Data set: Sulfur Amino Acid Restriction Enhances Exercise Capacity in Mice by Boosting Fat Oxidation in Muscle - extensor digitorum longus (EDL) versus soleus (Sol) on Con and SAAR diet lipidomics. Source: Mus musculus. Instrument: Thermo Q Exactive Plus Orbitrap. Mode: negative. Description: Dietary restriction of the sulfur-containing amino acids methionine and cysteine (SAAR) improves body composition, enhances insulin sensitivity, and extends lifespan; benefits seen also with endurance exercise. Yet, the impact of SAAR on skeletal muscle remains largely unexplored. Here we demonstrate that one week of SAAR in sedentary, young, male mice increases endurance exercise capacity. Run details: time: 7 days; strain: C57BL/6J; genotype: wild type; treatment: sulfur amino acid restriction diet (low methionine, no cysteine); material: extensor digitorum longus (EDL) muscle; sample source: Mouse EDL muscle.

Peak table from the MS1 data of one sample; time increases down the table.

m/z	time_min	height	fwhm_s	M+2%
461.239	14.00	5.7e4	41	-
415.234	14.00	5.2e4	21	-
255.365	14.00	5.0e4	25	-
343.176	14.00	5.0e4	11	-
331.140	14.00	4.9e4	42	-
343.140	14.00	4.7e4	14	-
255.160	14.00	4.7e4	28	-
287.150	14.00	4.6e4	24	-
363.252	14.00	4.6e4	10	-
701.585	14.00	4.5e4	21	-
207.102	14.00	4.3e4	8	-
429.213	14.00	4.3e4	25	-
453.395	14.00	4.2e4	21	-
234.158	14.00	4.1e4	7	-
243.087	14.00	4.0e4	17	-
329.124	14.00	3.5e4	17	-
844.550	14.02	9.4e4	20	-
224.028	14.02	8.7e4	8	-
315.181	14.02	6.5e4	127	-
255.087	14.02	5.9e4	73	-
313.129	14.02	5.4e4	66	-
201.077	14.02	5.4e4	91	-
299.113	14.02	5.1e4	14	-
255.363	14.02	5.1e4	48	-
327.218	14.02	4.5e4	39	-
395.389	14.02	4.3e4	30	-
852.577	14.04	8.0e4	7	-
297.047	14.04	7.3e4	7	-
967.763	14.04	4.4e4	17	-
982.773	14.04	3.7e4	10	-
924.548	14.07	9.7e4	8	-
763.181	14.07	9.4e4	8	-
819.649	14.07	7.5e4	37	-
977.796	14.07	6.0e4	30	-
301.166	14.07	5.5e4	14	-
490.302	14.07	4.8e4	7	-
666.963	14.07	4.4e4	17	-
825.502	14.09	1.1e5	8	-
902.469	14.09	9.6e4	10	-
663.969	14.09	6.9e4	210	-
243.160	14.09	6.7e4	166	-
796.512	14.09	6.5e4	6	-
501.416	14.09	5.0e4	6	-
888.622	14.11	9.0e4	10	-
953.618	14.11	8.5e4	11	-
847.573	14.11	8.3e4	11	-
820.510	14.11	8.2e4	11	-
766.520	14.11	6.8e4	13	-
660.235	14.11	5.0e4	10	-
860.482	14.11	4.8e4	7	-
228.205	14.11	3.7e4	28	-
452.094	14.14	8.7e4	10	-
720.499	14.14	4.0e4	7	-
290.969	14.14	3.7e4	8	-
745.955	14.14	3.6e4	15	-
454.091	14.16	6.4e4	10	-
684.609	14.16	5.7e4	24	-
682.334	14.16	5.3e4	6	-
850.535	14.19	1.1e5	10	-
811.588	14.19	5.3e4	66	-
397.369	14.19	4.8e4	25	-
473.239	14.19	3.8e4	11	-
553.281	14.19	3.6e4	11	-
778.560	14.21	1.1e5	8	-
409.405	14.21	1.1e5	30	-
802.604	14.21	9.0e4	11	-
852.519	14.21	7.7e4	11	-
567.511	14.21	7.0e4	11	-
404.104	14.21	4.0e4	21	-
782.589	14.23	4.4e4	32	-
670.574	14.23	4.4e4	13	-
873.502	14.26	1.0e5	10	-
824.537	14.26	9.6e4	10	-
787.815	14.26	4.8e4	7	-
722.650	14.26	4.1e4	24	-
286.000	14.26	3.8e4	15	-
621.582	14.28	7.7e4	17	-
780.249	14.28	6.6e4	10	-
960.596	14.28	6.5e4	8	-
255.103	14.28	5.8e4	89	-
807.615	14.28	5.5e4	23	-
928.484	14.28	5.2e4	6	-
762.930	14.28	3.3e4	10	-
672.498	14.30	7.4e4	11	-
807.268	14.30	7.0e4	6	-
421.330	14.30	5.5e4	7	-
201.904	14.30	4.8e4	48	-
928.527	14.30	4.2e4	6	-
271.155	14.30	4.2e4	39	-
760.278	14.30	4.0e4	15	-
283.413	14.30	3.8e4	17	-
401.182	14.30	3.3e4	11	-
800.583	14.33	9.9e4	8	-
920.543	14.33	6.3e4	10	-
343.176	14.33	4.2e4	15	-
646.953	14.33	4.1e4	20	-
387.166	14.33	3.3e4	7	-
283.112	14.35	5.5e4	32	-
401.218	14.35	4.2e4	10	-
691.962	14.37	4.2e4	48	-
660.554	14.37	3.2e4	21	-
796.343	14.37	3.2e4	13	-
852.508	14.40	9.7e4	10	51
819.320	14.40	6.4e4	8	-
916.569	14.40	5.6e4	6	-
772.530	14.40	4.8e4	6	-
692.960	14.40	4.6e4	14	-
481.426	14.40	3.8e4	10	-
817.842	14.42	8.2e4	8	-
886.580	14.42	7.6e4	10	-
777.628	14.42	5.7e4	35	-
776.337	14.42	5.6e4	17	-
301.166	14.42	5.0e4	31	-
515.390	14.42	4.8e4	28	-
734.945	14.42	4.6e4	25	-
985.570	14.42	4.4e4	7	-
958.551	14.44	1.1e5	11	-
786.279	14.44	9.0e4	10	-
794.328	14.44	8.9e4	18	-
690.509	14.44	8.2e4	7	-
243.087	14.44	4.3e4	20	-
687.573	14.44	3.8e4	14	-
787.616	14.47	1.1e5	11	-
423.421	14.47	8.4e4	44	-
851.598	14.49	1.0e5	20	-
636.278	14.49	4.2e4	7	-
886.475	14.51	8.4e4	8	-
858.527	14.51	7.9e4	10	-
217.003	14.51	4.6e4	28	-
701.585	14.51	4.2e4	8	-
239.060	14.54	8.7e4	8	-
992.522	14.54	8.0e4	7	-
403.264	14.54	4.5e4	16	-
982.774	14.54	3.8e4	14	-
371.171	14.54	3.3e4	16	-
759.959	14.54	3.2e4	20	-
914.534	14.56	9.6e4	10	-
312.291	14.56	8.1e4	8	-
305.023	14.56	5.4e4	45	-
807.605	14.56	5.2e4	21	-
235.134	14.56	3.6e4	14	-
942.565	14.58	8.1e4	8	-
257.819	14.58	7.9e4	53	-
852.612	14.58	4.7e4	7	-
338.240	14.58	4.3e4	17	-
289.129	14.58	3.9e4	11	-
407.281	14.58	3.2e4	8	-
804.516	14.61	7.7e4	7	-
790.288	14.61	6.3e4	20	-
711.009	14.61	4.6e4	48	-
993.789	14.61	3.7e4	7	-
267.144	14.61	3.5e4	8	-
798.528	14.63	1.1e5	10	-
651.604	14.63	5.5e4	18	-
270.252	14.63	4.2e4	13	-
679.631	14.65	3.9e4	17	-
977.580	14.68	8.8e4	11	-
800.317	14.68	7.7e4	38	-
292.025	14.68	6.1e4	212	-
830.591	14.68	5.4e4	10	-
331.140	14.68	4.2e4	14	-
459.230	14.68	4.1e4	41	-
688.967	14.68	3.7e4	21	-
347.171	14.68	3.4e4	7	-
413.155	14.68	3.4e4	10	-
830.487	14.70	8.0e4	10	-
411.384	14.70	7.4e4	31	-
936.534	14.70	4.9e4	6	-
761.591	14.70	4.6e4	18	-
397.226	14.70	4.3e4	46	-
271.192	14.70	4.0e4	27	-
453.395	14.73	1.1e5	15	-
902.565	14.73	9.3e4	10	-
890.638	14.73	6.8e4	10	-
823.565	14.73	6.0e4	7	-
788.625	14.73	5.5e4	14	-
692.960	14.73	4.8e4	24	-
621.583	14.73	4.7e4	13	-
722.650	14.73	4.2e4	21	-
786.302	14.73	3.5e4	10	-
273.063	14.73	3.4e4	15	-
846.564	14.75	9.9e4	8	-
845.566	14.75	8.0e4	7	-
684.604	14.75	5.8e4	22	-
761.941	14.75	5.5e4	8	-
836.420	14.75	5.3e4	14	-
904.286	14.77	7.3e4	13	-
926.565	14.77	6.9e4	10	-
806.529	14.77	6.5e4	7	-
806.487	14.77	5.8e4	7	-
758.971	14.77	5.5e4	8	-
674.548	14.77	5.2e4	7	-
255.822	14.80	8.5e4	44	-
243.087	14.80	4.3e4	11	-
840.555	14.84	5.4e4	6	-
283.113	14.84	5.0e4	17	-
415.234	14.84	4.4e4	7	-
447.223	14.84	3.9e4	15	-
259.082	14.84	3.5e4	8	-
914.328	14.87	7.0e4	38	-
